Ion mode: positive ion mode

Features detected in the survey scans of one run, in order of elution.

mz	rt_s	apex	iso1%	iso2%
450.290	419	4.6e3	-	-
644.493	420	1.1e4	35	-
387.205	420	3.7e3	-	-
448.289	420	1.1e4	-	-
441.188	420	1.1e4	-	-
285.241	420	7.6e3	-	-
425.426	420	7.0e3	-	-
411.765	420	3.6e3	-	-
151.034	421	8.1e3	-	-
808.578	421	3.0e4	42	-
780.547	421	1.6e4	41	-
867.540	421	8.9e3	45	-
806.563	421	8.2e3	46	-
302.616	421	7.8e3	-	-
399.217	421	7.5e3	-	-
832.575	421	6.1e3	-	-
766.568	421	5.9e3	-	-
550.385	421	5.8e3	-	-
756.550	421	5.0e3	-	-
579.267	421	5.0e3	-	-
605.244	421	4.5e3	-	-
798.537	421	4.4e3	-	-
329.159	421	4.4e3	-	-
893.554	421	4.0e3	-	-
768.581	421	3.8e3	-	-
566.275	421	2.9e4	29	6
518.254	421	2.1e4	-	-
600.467	421	1.1e4	28	-
512.282	421	1.0e4	75	-
529.252	421	9.7e3	47	-
588.256	421	9.3e3	-	-
583.262	421	7.6e3	28	-
252.653	421	6.5e3	-	-
279.612	421	6.1e3	-	-
367.178	421	5.0e3	42	-
620.194	421	4.8e3	-	-
985.607	422	2.0e4	55	23
273.163	422	1.9e4	-	-
261.650	422	1.6e4	-	-
520.775	422	1.4e4	-	-
500.244	422	1.3e4	-	-
493.808	422	1.3e4	79	-
760.925	422	1.3e4	80	-
290.139	422	1.1e4	-	-
271.984	422	7.3e3	-	-
530.253	422	6.4e3	39	-
958.540	422	6.3e3	51	-
940.529	422	6.2e3	48	-
495.237	422	5.0e3	-	-
752.936	422	4.0e3	109	-
769.906	422	3.5e3	79	-
464.532	422	2.7e4	-	-
421.270	422	1.4e4	23	-
443.251	422	5.9e3	-	-
459.217	422	5.8e3	-	-
503.291	422	5.4e3	32	-
788.618	422	4.4e3	-	-
781.948	422	9.5e3	74	-
556.443	422	8.1e3	20	-
773.965	422	3.8e3	103	-
531.308	423	1.7e4	55	-
541.292	423	1.3e4	48	-
500.799	423	7.0e3	-	-
514.333	423	2.8e4	66	-
184.073	423	2.0e4	-	-
808.029	423	1.2e4	74	12
533.305	423	8.7e3	45	-
794.988	423	8.6e3	84	-
291.646	423	7.8e3	-	-
370.366	423	7.5e3	26	-
177.956	423	6.1e3	-	-
510.769	423	4.6e3	42	-
522.556	423	4.4e3	-	-
787.002	423	4.0e3	59	-
525.019	423	2.9e4	-	-
294.187	423	1.8e4	46	-
530.375	423	1.6e4	-	-
273.670	423	1.3e4	-	-
311.163	423	1.1e4	36	-
283.657	423	8.1e3	-	-
839.523	423	7.2e3	97	-
797.037	423	6.1e3	98	-
272.659	423	5.6e3	-	-
314.031	423	3.6e3	-	-
364.250	423	3.6e3	-	-
805.023	424	2.4e4	83	-
552.330	424	2.1e4	46	-
535.356	424	1.8e4	93	-
554.332	424	1.6e4	52	-
528.908	424	1.3e4	-	-
808.022	424	1.2e4	70	11
626.302	424	1.0e4	-	-
303.192	424	9.8e3	45	-
375.215	424	7.5e3	58	-
806.548	424	4.4e3	-	-
571.304	424	4.3e3	59	-
831.028	424	4.1e3	96	-
299.653	424	4.1e3	35	-
314.026	424	3.9e3	-	-
323.638	424	1.8e4	34	-
